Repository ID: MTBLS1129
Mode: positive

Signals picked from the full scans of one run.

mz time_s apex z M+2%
274.093 23 4.1e4 - -
244.078 23 3.6e4 1 -
228.978 23 3.2e4 - -
134.118 23 5.2e5 1 -
102.091 23 6.6e4 1 -
657.242 23 4.0e4 1 7
160.132 24 1.1e5 1 -
146.026 24 3.3e4 - -
204.123 24 6.6e5 - -
177.957 25 1.5e5 1 -
136.929 25 3.8e4 - -
84.959 31 1.0e6 - -
298.044 31 1.2e5 - -
279.096 31 7.6e4 - -
316.055 31 4.2e4 - -
88.952 31 3.2e4 - -
196.989 32 5.1e4 - -
113.036 33 3.4e5 - -
205.100 33 1.0e5 - -
241.013 33 8.4e4 - -
263.008 33 5.3e4 - -
371.114 33 3.9e4 1 -
237.027 33 4.2e4 - -
219.020 34 2.1e5 - -
174.995 34 1.7e5 1 -
169.037 34 1.1e5 - -
201.007 34 4.9e4 - -
110.012 34 4.5e4 - -
226.961 34 4.3e4 - -
152.003 34 3.8e4 1 -
113.964 34 3.7e4 1 5
110.976 34 3.6e4 - -
170.012 34 3.5e4 1 -
204.125 34 6.4e5 1 -
188.024 34 2.8e4 - -
123.058 34 7.7e5 1 -
133.033 35 2.1e5 - -
150.059 35 8.4e4 1 -
265.026 35 5.1e4 1 -
137.050 36 3.9e6 - -
138.050 36 5.1e5 - -
137.166 36 5.0e5 1 -
221.002 36 2.3e5 1 -
159.029 36 2.1e5 1 -
119.037 36 1.6e5 - -
137.318 36 1.3e5 - -
110.036 36 6.0e4 - -
357.037 36 5.2e4 - -
311.033 36 4.6e4 1 -
374.026 36 4.1e4 - -
409.002 36 3.9e4 - -
272.967 36 3.8e4 1 -
193.004 36 3.6e4 - -
205.021 36 3.4e4 - -
237.989 36 2.8e4 - -
282.122 40 2.1e5 - -
150.077 40 5.8e4 1 -
153.041 41 1.7e6 1 -
343.022 41 2.8e4 1 -
136.016 41 8.8e4 - -
236.995 41 8.5e4 - -
110.036 41 5.6e4 - -
348.071 41 4.9e4 1 -
130.050 41 4.1e4 - -
281.086 45 1.2e5 - -
248.152 45 6.8e4 - -
202.180 46 7.4e4 1 -
141.958 47 3.2e4 - -
206.049 48 8.7e4 1 5
171.536 49 3.7e4 - -
113.036 50 5.8e4 - -
152.058 50 3.4e4 - -
262.093 50 3.3e4 - -
162.530 50 2.7e4 2 -
329.030 51 1.4e5 1 -
267.059 51 3.3e5 1 1
136.078 52 5.0e5 - -
123.044 52 2.1e5 1 -
95.051 52 5.2e4 1 -
165.057 52 3.7e5 1 -
182.083 52 3.1e5 1 1
119.051 52 1.9e5 1 -
147.044 52 1.5e5 1 1
91.055 52 5.5e4 1 -
266.033 52 4.2e4 - -
132.102 55 3.5e4 1 -
86.097 55 3.5e4 1 -
132.102 60 1.0e5 1 -
301.143 60 2.7e4 - -
216.056 61 7.9e4 - -
86.098 61 5.5e4 1 -
214.919 61 1.1e6 1 -
84.959 61 1.1e6 - -
186.924 61 2.3e5 - -
298.044 61 1.2e5 - -
238.886 61 1.2e5 - -
232.930 61 1.1e5 - -
279.095 61 7.6e4 1 -
241.980 61 4.2e4 - -
316.055 61 4.2e4 - -
